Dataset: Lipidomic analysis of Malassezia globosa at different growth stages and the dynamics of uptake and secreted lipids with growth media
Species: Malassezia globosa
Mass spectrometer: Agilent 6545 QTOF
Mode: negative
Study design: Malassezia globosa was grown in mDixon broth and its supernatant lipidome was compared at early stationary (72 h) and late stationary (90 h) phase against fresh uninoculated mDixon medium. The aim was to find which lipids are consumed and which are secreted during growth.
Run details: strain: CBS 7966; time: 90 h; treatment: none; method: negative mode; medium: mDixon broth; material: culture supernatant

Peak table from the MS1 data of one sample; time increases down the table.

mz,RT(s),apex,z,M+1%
204.017,1480,1.9e3,-,-
404.103,1480,1.3e3,-,-
495.301,1480,9.1e2,-,-
275.057,1481,1.6e3,-,-
223.044,1481,1.0e3,-,-
147.009,1481,1.9e3,-,-
265.148,1481,1.4e3,-,-
713.577,1481,9.9e2,1,54
261.004,1481,9.1e2,-,-
201.056,1482,2.4e3,-,-
202.999,1482,2.0e3,-,-
263.058,1482,1.2e3,-,-
231.047,1482,9.9e2,-,-
129.054,1482,9.1e2,-,-
114.005,1482,1.7e3,-,-
304.107,1482,1.4e3,-,-
425.259,1482,1.0e3,-,-
264.056,1483,2.2e3,-,-
132.014,1483,1.8e3,-,-
136.892,1483,1.1e3,-,-
225.026,1483,1.9e3,-,-
177.001,1483,1.3e3,-,-
218.993,1483,9.6e2,-,-
460.316,1484,1.8e3,-,-
487.365,1484,1.5e3,-,-
203.016,1484,9.5e2,-,-
446.320,1484,1.2e3,-,-
551.256,1484,1.1e3,-,-
1647.986,1484,1.2e3,-,-
458.316,1485,2.0e3,-,-
725.643,1485,1.7e3,-,-
381.233,1485,1.3e3,-,-
461.326,1485,1.1e3,-,-
129.003,1485,1.4e3,-,-
143.901,1485,1.3e3,-,-
294.182,1485,1.3e3,-,-
709.648,1485,1.3e3,-,-
207.011,1485,9.2e2,-,-
147.064,1486,9.4e2,-,-
104.001,1486,1.4e3,-,-
319.100,1486,2.3e3,-,-
1036.993,1486,9.9e2,-,-
139.007,1487,2.3e3,-,-
173.061,1487,2.2e3,-,-
317.107,1487,1.3e3,-,-
247.063,1487,1.1e3,-,-
390.105,1487,1.2e3,-,-
143.056,1487,9.1e2,-,-
374.111,1487,9.9e2,-,-
169.833,1488,1.0e3,-,-
205.014,1488,2.5e3,-,-
189.022,1488,9.5e2,-,-
747.618,1488,1.3e3,-,-
163.062,1488,1.0e3,-,-
176.005,1488,9.3e2,-,-
102.005,1490,1.4e3,-,-
458.302,1490,1.1e3,-,-
461.312,1490,1.0e3,-,-
415.321,1490,1.6e3,-,-
288.112,1491,1.2e3,-,-
384.935,1491,1.0e3,-,-
479.287,1491,9.6e2,-,-
305.104,1491,1.9e3,-,-
304.107,1491,1.5e3,-,-
261.004,1491,9.9e2,-,-
271.988,1491,9.7e2,-,-
157.014,1493,1.5e3,-,-
206.056,1493,1.4e3,-,-
170.832,1494,1.1e3,-,-
446.319,1494,1.0e3,-,-
102.061,1494,9.2e2,-,-
239.093,1495,9.3e2,-,-
449.296,1495,9.3e2,-,-
263.058,1495,9.8e2,-,-
129.021,1495,1.2e3,-,-
358.982,1495,9.7e2,-,-
147.065,1495,9.4e2,-,-
132.995,1496,1.0e3,-,-
145.996,1496,1.0e3,-,-
292.055,1496,1.6e3,-,-
472.384,1497,1.0e3,-,-
175.004,1499,1.5e3,-,-
292.056,1499,1.5e3,-,-
318.104,1499,1.4e3,-,-
146.012,1499,1.3e3,-,-
276.058,1499,2.4e3,-,-
290.073,1499,9.2e2,-,-
117.000,1499,1.6e3,-,-
308.042,1499,1.0e3,-,-
131.052,1499,9.5e2,-,-
274.060,1500,1.3e3,-,-
261.004,1500,1.3e3,-,-
189.022,1500,1.3e3,-,-
129.054,1501,1.0e3,-,-
104.001,1501,1.4e3,-,-
200.060,1502,1.5e3,-,-
133.011,1502,2.2e3,-,-
190.004,1502,1.7e3,-,-
357.986,1502,1.1e3,-,-
444.354,1503,9.3e2,-,-
224.029,1503,1.3e3,-,-
112.007,1506,1.4e3,-,-
265.148,1506,9.3e2,-,-
202.002,1506,9.7e2,-,-
186.007,1506,1.5e3,-,-
102.957,1507,1.2e3,-,-
241.058,1507,1.2e3,-,-
173.061,1507,1.7e3,-,-
726.648,1507,9.1e2,-,-
459.311,1507,9.4e2,-,-
158.976,1508,9.1e2,-,-
117.000,1508,1.4e3,-,-
219.065,1508,9.2e2,-,-
251.055,1509,1.0e3,-,-
163.004,1509,1.1e3,-,-
203.017,1509,9.7e2,-,-
107.013,1510,1.1e3,-,-
161.063,1511,1.6e3,-,-
113.003,1512,1.7e3,-,-
299.044,1512,1.1e3,-,-
203.020,1512,1.1e3,-,-
115.020,1512,9.4e2,-,-
169.834,1514,9.8e2,-,-
136.863,1516,1.0e3,-,-
272.986,1517,1.1e3,-,-
275.056,1518,1.5e3,-,-
216.054,1518,1.0e3,-,-
955.971,1519,1.7e3,-,-
177.001,1520,1.2e3,-,-
164.005,1522,9.1e2,-,-
129.976,1522,1.1e3,-,-
166.044,1523,9.7e2,-,-
129.021,1524,1.0e3,-,-
132.014,1524,1.2e3,-,-
251.055,1525,9.7e2,-,-
284.268,1527,1.0e3,-,-
180.973,1528,1.2e3,-,-
174.007,1528,1.2e3,-,-
255.234,1528,1.1e3,-,-
337.206,1529,1.2e3,-,-
1033.897,1531,1.0e3,-,-
117.000,1532,9.8e2,-,-
134.894,1532,1.2e3,-,-
154.973,1532,9.3e2,-,-
251.054,1533,9.9e2,-,-
339.328,1533,1.0e3,-,-
265.148,1534,9.0e2,-,-
217.053,1536,1.3e3,-,-
305.104,1536,1.1e3,-,-
190.004,1536,9.1e2,-,-
486.314,1539,2.0e3,-,-
358.982,1540,1.2e3,-,-
265.052,1540,1.6e3,-,-
147.009,1541,1.2e3,-,-
315.080,1542,1.0e3,-,-
271.987,1543,1.3e3,-,-
129.021,1543,1.1e3,-,-
520.909,1545,1.2e3,-,-
233.009,1545,1.1e3,-,-
261.005,1545,9.2e2,-,-
203.000,1546,1.1e3,-,-
205.068,1546,1.0e3,-,-
294.183,1546,9.1e2,-,-
224.028,1546,1.2e3,-,-
415.309,1547,1.2e3,-,-
217.997,1547,9.8e2,-,-
128.002,1548,1.4e3,-,-
104.001,1549,1.5e3,-,-
180.973,1550,1.2e3,-,-
982.989,1551,1.7e3,-,-
160.009,1551,9.4e2,-,-
217.052,1551,9.3e2,-,-
220.053,1553,9.6e2,-,-
415.318,1553,1.4e3,-,-
146.012,1554,1.1e3,-,-
452.922,1554,1.4e3,-,-
358.983,1556,1.2e3,-,-
297.244,1556,1.1e3,-,-
224.029,1557,1.3e3,-,-
415.318,1558,1.4e3,-,-
102.957,1559,1.4e3,-,-
161.063,1559,1.5e3,-,-
417.323,1561,1.3e3,-,-
241.057,1561,1.1e3,-,-
272.983,1564,1.5e3,-,-
415.319,1564,1.5e3,-,-
240.062,1564,1.4e3,-,-
169.834,1564,1.2e3,-,-
264.055,1564,1.3e3,-,-
289.059,1565,1.4e3,-,-
172.065,1565,9.1e2,-,-
102.957,1566,1.4e3,-,-
447.314,1566,1.3e3,1,34
225.026,1567,9.5e2,-,-
128.002,1567,1.6e3,-,-
357.986,1568,1.1e3,-,-
276.060,1568,9.4e2,-,-
314.080,1569,1.5e3,-,-
415.309,1569,1.3e3,-,-
315.076,1569,9.8e2,-,-
